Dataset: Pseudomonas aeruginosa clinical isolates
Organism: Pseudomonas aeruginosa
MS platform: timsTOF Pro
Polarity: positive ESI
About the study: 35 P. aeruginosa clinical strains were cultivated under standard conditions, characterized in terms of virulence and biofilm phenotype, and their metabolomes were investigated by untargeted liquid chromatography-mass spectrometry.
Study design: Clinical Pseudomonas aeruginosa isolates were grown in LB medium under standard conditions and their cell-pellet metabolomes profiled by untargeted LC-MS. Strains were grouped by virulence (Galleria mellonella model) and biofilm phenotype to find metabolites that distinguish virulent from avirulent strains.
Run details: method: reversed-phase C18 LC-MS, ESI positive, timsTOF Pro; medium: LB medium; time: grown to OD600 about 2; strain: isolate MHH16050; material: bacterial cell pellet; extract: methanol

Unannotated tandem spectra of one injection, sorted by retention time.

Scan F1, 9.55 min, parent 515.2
70.7 61
72.7 24
84.6 9
86.6 6
98.5 5
101.5 6
120.3 14
126.3 4
171.1 44
199.0 26
216.9 7
226.9 7
244.9 100
245.9 17
292.0 5
342.2 4

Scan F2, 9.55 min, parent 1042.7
70.7 100
72.7 15
86.6 10
98.5 25
120.3 96
121.3 7
126.3 38
167.1 20
171.1 13
181.0 12
194.9 38
199.0 9
216.9 98
217.9 13
232.9 11
244.9 12
244.9 45
245.9 6
342.2 13
456.4 7
586.5 14
658.2 6
789.7 33
790.7 15
837.1 85
838.2 32
839.2 7
1042.7 21

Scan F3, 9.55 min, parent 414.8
57.8 8
70.7 100
71.7 17
83.6 7
84.6 9
86.6 14
86.6 8
98.5 12
102.4 11
120.3 29
126.3 19
137.2 7
142.2 10
150.1 7
152.1 9
160.1 7
174.9 7
177.0 7
184.9 8
197.0 8
208.9 8
214.9 7
228.9 12
291.9 7
310.0 8
317.0 9
364.4 9
397.6 7

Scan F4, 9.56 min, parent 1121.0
70.7 100
72.7 9
120.3 11
127.3 18
136.2 44
155.1 85
156.1 6
183.0 29
212.9 5
216.9 23
229.9 16
234.9 16
239.9 11
244.9 7
251.9 7
337.2 6
365.4 5
597.8 29
598.8 10
848.5 16
849.5 6
882.7 8
1121.0 46

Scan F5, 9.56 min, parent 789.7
70.7 100
71.7 5
72.7 19
84.6 9
86.6 18
98.5 12
101.5 12
102.4 5
110.4 6
116.3 10
120.3 19
126.3 9
166.0 5
167.1 5
171.0 4
171.1 10
194.9 6
212.9 5
214.9 5
216.9 14
217.9 6
245.9 5
340.2 4
586.5 14
587.6 5
688.9 4
789.7 6

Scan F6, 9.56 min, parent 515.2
70.7 56
72.7 24
84.6 9
86.6 5
98.5 5
101.5 6
120.3 13
126.3 5
171.1 42
172.1 4
199.0 25
216.9 7
226.9 7
244.9 100
245.9 16
292.0 5
342.2 5
456.4 4

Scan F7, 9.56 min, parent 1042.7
70.7 100
72.7 17
84.6 7
86.6 12
98.5 23
120.3 86
121.3 9
126.3 40
167.1 23
171.1 14
181.0 10
194.9 33
199.0 7
208.9 8
216.9 94
217.9 13
232.9 9
244.9 16
244.9 44
245.9 7
342.2 13
586.5 14
789.7 37
790.7 14
837.1 79
838.2 33
839.2 9
1042.7 24

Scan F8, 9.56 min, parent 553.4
70.7 100
71.7 4
72.7 10
120.3 4
127.3 9
136.2 33
137.2 4
155.1 18
183.0 7
212.9 7
216.9 7
229.9 80
230.9 9
234.9 13
244.9 6
262.9 7
337.2 7
365.4 8

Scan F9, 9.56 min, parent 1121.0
70.7 100
71.7 4
72.7 6
120.3 14
127.3 18
136.2 47
155.1 97
156.1 5
183.0 37
184.0 4
212.9 7
216.9 29
229.9 23
234.9 16
239.9 10
244.9 8
251.9 11
262.9 5
337.2 7
365.4 6
597.8 31
598.8 11
848.5 17
849.5 7
882.7 6
883.7 4
1121.0 53

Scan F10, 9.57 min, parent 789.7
70.7 100
71.7 5
72.7 13
84.6 6
84.6 5
86.6 23
98.5 11
101.5 5
110.4 12
116.3 7
120.3 25
126.3 11
127.3 6
129.3 4
155.1 4
165.1 5
171.1 4
182.9 4
214.9 12
216.9 14
225.9 5
228.9 5
229.9 6
244.9 6
586.5 10
587.6 5
789.7 5

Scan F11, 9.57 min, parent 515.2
70.7 54
72.7 24
84.6 8
86.6 5
98.5 5
101.5 5
120.3 14
126.3 4
171.1 42
172.1 4
199.0 24
216.9 7
226.9 7
244.9 100
245.9 15
292.0 5
342.2 4

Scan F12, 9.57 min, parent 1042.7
70.7 90
72.7 13
86.6 13
98.5 23
120.3 75
121.3 6
126.3 34
167.1 20
171.1 13
181.0 8
194.9 34
208.9 5
216.9 100
217.9 12
232.9 10
244.9 12
244.9 43
245.9 7
342.2 14
456.4 6
586.5 11
658.2 7
789.7 36
790.7 13
837.1 82
838.2 33
839.2 8
1042.7 21

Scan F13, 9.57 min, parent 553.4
70.7 98
71.7 5
72.7 9
120.3 8
127.3 9
133.2 5
136.2 31
155.1 22
183.0 7
212.9 10
216.9 10
229.9 100
230.9 9
234.9 12
244.9 8
262.9 6
337.2 6
365.4 11

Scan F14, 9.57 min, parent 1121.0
70.7 100
120.3 10
127.3 23
133.2 5
136.2 44
137.2 4
155.1 88
156.1 7
169.1 4
183.0 39
184.0 8
212.9 8
216.9 40
229.9 18
232.9 6
234.9 15
239.9 16
244.9 8
251.9 11
262.9 4
337.2 13
365.4 4
597.8 32
598.8 9
848.5 9
849.5 6
882.7 8
1121.0 29

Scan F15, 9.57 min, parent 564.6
70.7 76
71.7 11
72.7 43
73.7 5
91.5 6
110.4 5
119.3 8
120.3 14
127.3 7
136.2 100
137.2 13
155.1 8
216.9 23
217.9 5
229.9 25
230.9 13
234.9 53
235.9 9
244.9 10
245.9 6
262.9 15
263.9 5
359.3 10
431.5 37
432.0 36
432.5 9
514.2 8
529.5 6

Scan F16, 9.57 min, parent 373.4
59.8 14
70.7 100
72.7 28
84.6 10
85.6 10
86.6 24
91.5 42
97.4 9
102.4 12
111.4 12
115.4 12
120.3 28
131.2 14
136.2 17
136.2 12
139.2 10
177.0 10
180.0 10
182.0 18
194.9 13
208.9 12
208.9 11
227.9 8
250.9 9
320.0 11
355.3 13
358.3 8
367.6 9

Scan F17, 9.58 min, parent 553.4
70.7 45
72.7 5
136.2 17
155.1 7
212.9 5
216.9 5
229.9 100
230.9 11
234.9 12
244.9 5
262.9 6

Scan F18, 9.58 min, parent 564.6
70.7 93
71.7 11
72.7 39
84.6 5
86.6 9
119.3 9
120.3 11
136.2 100
137.2 9
155.1 7
183.0 5
216.9 32
229.9 29
230.9 8
234.9 59
235.9 9
244.9 16
245.9 7
262.9 10
359.3 9
365.4 6
373.5 7
431.5 53
432.0 25
432.5 7
514.2 8
514.7 7
529.5 10

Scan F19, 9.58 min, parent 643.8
70.7 21
105.4 7
130.2 4
132.2 100
133.2 9
139.2 6
167.0 5
200.9 20
228.9 18
228.9 8
256.9 26
395.7 6
411.8 6
643.8 17

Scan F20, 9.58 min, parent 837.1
56.8 6
70.7 100
72.7 6
84.6 4
86.6 16
98.5 9
102.4 4
120.3 17
126.3 11
137.2 4
142.2 6
148.1 5
155.1 6
167.0 4
169.1 6
214.9 4
216.9 18
228.9 5
229.9 8
243.9 6
244.9 4
244.9 5
269.8 5
586.5 9
787.0 4
789.7 4
837.1 15

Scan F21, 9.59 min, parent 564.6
70.7 69
72.7 33
86.6 4
120.3 9
136.2 100
137.2 9
155.1 6
216.9 27
229.9 42
230.9 10
234.9 67
235.9 10
244.9 18
262.9 22
359.3 9
431.5 41
432.0 22
432.5 4
514.2 8
514.7 6
529.5 4

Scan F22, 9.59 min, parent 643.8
70.7 21
105.4 9
132.2 100
133.2 10
167.0 6
200.9 18
228.9 16
228.9 10
256.9 27
395.7 6
643.8 13

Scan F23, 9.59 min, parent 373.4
70.7 100
72.7 17
82.6 9
84.6 19
84.6 9
86.6 18
91.5 8
110.4 7
116.3 9
120.3 8
129.2 10
130.2 10
135.2 8
147.1 7
148.6 9
156.0 9
164.1 7
165.5 7
180.0 8
186.0 8
206.9 8
250.9 8
267.9 7
272.9 7
286.4 7
296.9 9
302.0 9
357.3 7

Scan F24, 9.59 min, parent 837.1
70.7 100
71.7 6
84.6 4
84.6 6
87.6 6
98.5 19
120.3 15
126.3 12
167.0 5
183.0 4
216.9 10
228.9 10
229.9 5
243.9 5
837.2 6

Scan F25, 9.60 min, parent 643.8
70.7 35
86.6 5
105.4 8
132.2 100
133.2 10
139.2 7
200.9 30
201.9 6
228.9 23
228.9 14
229.9 5
256.9 54
257.9 8
395.7 7
411.8 6
643.8 28

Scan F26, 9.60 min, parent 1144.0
70.7 14
183.0 6
216.9 6
357.3 5
359.3 24
373.5 10
485.7 5
503.0 19
503.0 13
504.0 19
529.5 11
530.5 6
601.8 10
604.9 8
607.0 14
608.0 9
660.1 23
661.1 8
663.2 8
708.3 6
752.5 6
777.3 5
779.4 6
876.4 37
877.5 17
1051.0 10
1052.1 8
1144.0 100

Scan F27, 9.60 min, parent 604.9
70.7 100
72.7 16
86.6 13
116.3 6
127.3 6
136.2 26
155.1 20
164.0 6
173.0 6
183.0 5
211.9 5
216.9 13
228.9 4
229.9 18
244.9 7
262.9 6
314.0 6
331.1 13
332.1 13
337.2 4
365.4 10

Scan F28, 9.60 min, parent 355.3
55.8 19
56.8 11
57.8 9
68.7 13
70.7 65
71.7 13
72.7 100
73.7 14
82.5 8
84.6 13
86.6 33
98.5 18
120.3 17
124.3 9
126.2 9
147.2 7
154.2 17
155.2 11
156.1 14
169.1 9
197.0 12
222.9 9
246.4 10
272.9 9
297.0 11
297.1 10
299.9 12
346.7 13

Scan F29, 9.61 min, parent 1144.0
70.7 8
359.3 19
360.4 7
373.5 6
395.6 6
457.4 6
503.0 23
503.0 6
504.0 13
508.1 7
529.5 16
530.5 9
534.5 6
601.8 6
602.8 5
606.9 23
660.1 31
661.1 7
663.2 6
749.5 6
779.4 10
808.2 5
876.4 27
877.5 16
878.5 6
924.1 7
1052.1 8
1144.0 100

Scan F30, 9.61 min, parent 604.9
70.7 100
72.7 17
84.6 6
86.6 12
102.4 6
115.4 6
116.3 13
120.3 13
120.3 20
127.3 22
130.2 7
136.2 49
137.2 6
155.1 23
169.0 6
169.1 7
173.0 6
183.0 10
211.9 10
216.9 17
228.9 9
229.9 24
234.9 6
244.9 7
331.1 21
332.1 11
365.4 12
462.4 9
